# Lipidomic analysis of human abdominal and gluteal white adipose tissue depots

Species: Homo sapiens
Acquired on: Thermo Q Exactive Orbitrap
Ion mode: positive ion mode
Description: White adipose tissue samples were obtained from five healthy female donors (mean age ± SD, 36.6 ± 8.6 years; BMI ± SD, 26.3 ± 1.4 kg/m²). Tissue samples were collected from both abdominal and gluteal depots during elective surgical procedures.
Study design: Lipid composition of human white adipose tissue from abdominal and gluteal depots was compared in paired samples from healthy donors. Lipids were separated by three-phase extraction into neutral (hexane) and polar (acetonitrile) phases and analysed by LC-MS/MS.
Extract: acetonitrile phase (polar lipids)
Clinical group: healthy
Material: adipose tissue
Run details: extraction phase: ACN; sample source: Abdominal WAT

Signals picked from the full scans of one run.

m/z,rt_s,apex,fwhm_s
410.857,409,9.7e4,286
408.287,409,7.3e4,125
307.857,409,7.1e4,190
375.845,409,6.4e4,142
378.901,409,6.0e4,203
556.422,409,5.8e4,21
334.876,409,5.2e4,105
268.200,409,4.9e4,121
282.280,409,4.4e4,56
274.275,409,4.3e4,43
379.918,412,1.9e5,294
654.495,412,1.7e5,11
471.289,412,1.6e5,38
518.434,412,1.2e5,38
270.215,412,4.8e4,22
351.244,412,4.6e4,27
614.820,412,4.5e4,83
360.325,414,6.1e5,11
508.459,414,3.5e5,40
498.903,414,3.4e5,259
798.566,414,2.4e5,43
441.442,414,1.3e5,14
572.848,414,8.4e4,275
399.348,414,7.0e4,38
511.821,414,5.3e4,83
395.289,414,5.3e4,13
429.261,414,5.2e4,22
277.217,417,1.5e5,19
460.365,417,1.0e5,165
340.933,417,4.9e4,21
656.584,417,4.4e4,24
485.362,420,1.7e5,13
456.358,420,1.4e5,16
453.862,420,9.1e4,296
389.589,420,7.6e4,155
412.854,420,6.2e4,150
532.884,420,5.4e4,59
269.175,420,4.8e4,67
430.915,422,5.9e5,286
327.254,422,5.5e5,43
420.886,422,3.1e5,272
464.432,422,3.1e5,40
326.343,422,2.4e5,54
434.376,422,2.1e5,16
502.412,422,1.9e5,46
437.876,422,1.8e5,267
799.570,422,1.2e5,67
294.241,422,7.2e4,48
300.218,422,6.3e4,126
301.294,422,6.3e4,107
420.299,422,6.3e4,27
824.582,422,5.9e4,45
507.139,422,5.6e4,161
342.869,422,5.2e4,67
362.927,425,4.9e5,286
647.514,425,4.3e5,13
352.898,425,2.3e5,278
491.407,425,1.8e5,21
517.904,425,1.4e5,61
612.165,425,1.4e5,27
505.865,425,1.3e5,265
756.556,425,1.1e5,24
422.883,425,9.5e4,294
659.289,425,8.5e4,51
794.533,425,8.3e4,16
354.895,425,8.2e4,227
964.784,425,7.6e4,13
490.871,425,7.4e4,198
478.845,425,7.1e4,198
966.799,425,5.8e4,16
955.568,425,5.5e4,21
257.163,425,5.3e4,53
501.333,428,1.7e5,11
371.102,428,1.7e5,32
971.754,428,1.4e5,21
504.861,428,1.4e5,251
530.443,428,1.2e5,51
782.571,428,8.2e4,43
365.278,428,7.9e4,43
683.368,428,6.7e4,59
279.181,428,6.4e4,233
401.219,428,5.5e4,21
396.908,428,5.5e4,78
445.122,428,5.4e4,13
341.233,428,4.8e4,62
445.369,430,2.1e5,11
400.416,430,1.1e5,35
385.874,430,1.1e5,344
573.851,430,1.0e5,265
355.071,430,8.8e4,27
970.742,430,6.5e4,13
580.230,430,5.7e4,13
719.856,430,5.6e4,89
647.424,433,2.8e5,11
710.492,433,1.3e5,11
495.891,433,5.6e4,27
453.344,433,5.1e4,32
368.221,433,4.3e4,27
420.406,436,2.7e5,40
427.358,436,1.9e5,21
